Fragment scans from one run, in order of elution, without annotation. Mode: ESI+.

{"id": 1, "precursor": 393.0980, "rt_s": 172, "Mz": [382.178,376.214,375.066,371.893,370.939,365.308,365.025,361.157,351.057,336.079,335.238,333.170,323.261,310.180,309.210,303.303,301.053,295.304,291.306,281.026,279.991,278.315,269.061,268.240,268.077,267.140,263.934,262.960,261.099,256.022,251.091,250.147,212.084,199.045,150.013,149.038], "intensity": [21,55,35,20,21,15,15,19,23,55,40,20,13,22,11,27,12,19,12,27,16,23,65,29,100,42,16,18,54,12,49,12,12,27,26,59]}

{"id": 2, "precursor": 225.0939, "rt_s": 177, "Mz": [207.897,207.109,206.926,206.172,205.110,203.772,201.928,201.148,194.990,181.056,179.084,159.115,135.059,121.021,119.017,109.146], "intensity": [20,31,32,4,100,8,32,15,15,16,4,5,24,13,13,8]}

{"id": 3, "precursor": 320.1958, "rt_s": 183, "Mz": [316.897,313.304,302.966,301.134,296.851,291.001,290.008,287.983,272.085,264.178,262.084,259.053,251.130,249.178,245.053,181.016,161.957,108.022], "intensity": [4,6,4,6,4,9,100,5,10,5,3,6,4,3,4,5,22,4]}

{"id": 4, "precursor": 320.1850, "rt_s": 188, "Mz": [316.085,311.319,303.929,303.247,302.962,301.027,297.826,291.065,290.092,289.153,287.053,285.084,274.272,273.786,273.147,272.078,241.084,234.897,230.870,217.084,205.835,201.147,191.116,189.994,182.169,180.969,161.975,161.011,151.023], "intensity": [3,3,3,3,5,16,4,32,100,4,4,3,5,7,4,16,4,7,4,3,3,6,4,11,6,8,28,4,5]}

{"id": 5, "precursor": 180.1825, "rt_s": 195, "Mz": [162.991,161.009,160.021,158.963,158.807,148.053], "intensity": [11,100,12,4,7,12]}

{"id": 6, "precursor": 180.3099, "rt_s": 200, "Mz": [160.895,152.955,150.084,135.176], "intensity": [38,21,100,55]}

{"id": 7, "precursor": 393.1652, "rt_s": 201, "Mz": [382.803,377.182,376.318,374.116,365.272,352.121,351.969,336.238,335.150,333.053,330.897,324.241,322.183,303.241,297.117,296.022,279.043,278.803,270.161,269.090,268.143,267.118,266.022,261.969,260.713,260.087,251.120,248.959,241.032,235.874,221.178,205.131,171.105,166.984,149.106,148.934], "intensity": [11,22,32,16,14,12,14,11,34,11,12,10,26,10,10,15,12,14,26,48,100,56,10,16,10,14,15,10,12,12,12,15,12,28,11,28]}

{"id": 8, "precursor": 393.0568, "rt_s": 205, "Mz": [391.338,390.091,387.460,377.196,376.294,375.430,375.095,373.084,368.210,359.209,356.147,347.788,347.147,335.117,316.272,292.834,283.024,278.959,269.178,268.116,267.080,251.140,235.912,232.928,227.100,226.937,211.024,207.243,198.938,193.116,187.218,175.157,170.998,167.025,149.064,148.852], "intensity": [16,18,19,21,52,11,9,9,12,9,20,10,9,20,13,14,16,25,52,100,20,47,13,12,18,13,9,9,14,11,15,10,13,10,9,27]}

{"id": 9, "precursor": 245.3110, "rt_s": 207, "Mz": [227.148,226.071,225.084,217.120,216.022,215.094,202.053,199.991,199.022,186.206,182.022,149.110,147.110,144.907,135.142,120.076,118.991,115.053,101.108], "intensity": [41,33,8,26,3,5,22,5,5,32,9,6,5,9,19,100,4,5,3]}

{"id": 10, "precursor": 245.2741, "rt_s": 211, "Mz": [229.146,227.084,226.062,217.071,215.022,201.991,199.227,198.959,188.928,187.114,186.163,183.053,169.113,165.053,160.959,141.022,133.178,130.959,121.082,120.100], "intensity": [23,25,10,49,20,15,3,14,14,4,10,21,24,14,37,20,17,16,5,100]}

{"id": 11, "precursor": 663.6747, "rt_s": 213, "Mz": [653.428,647.047,646.025,645.512,644.551,635.866,632.615,628.553,627.717,625.428,619.024,617.699,616.757,608.230,607.609,607.260,602.049,599.212,598.713,597.898,592.366,589.507,572.493,569.022,557.116,553.189,552.240,551.538,551.229,549.202,532.365,496.170,495.268,494.682,442.210,336.110], "intensity": [3,6,5,5,9,4,4,6,4,4,14,6,3,15,4,100,5,6,6,4,5,3,4,3,4,9,39,4,59,9,4,21,28,3,4,10]}

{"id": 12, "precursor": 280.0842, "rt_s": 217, "Mz": [263.086,249.054,248.024,187.077,182.032,181.041,179.995,153.008,149.142,148.001,138.115,121.159], "intensity": [5,7,3,4,13,7,100,13,8,8,3,3]}

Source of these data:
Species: Fungi
MS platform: amaZon X
Preparation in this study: Crude extracts of fungal strains in pure culture analysed by UPLC-ESI-MS/MS on an amaZon X ion trap.
Run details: method: UPLC-ESI-MS/MS, amaZon X; setting: root endosphere isolate; material: crude extract of pure fungal culture
Dataset: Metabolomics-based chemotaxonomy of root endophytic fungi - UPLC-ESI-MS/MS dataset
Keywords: Endophytes, Fungi
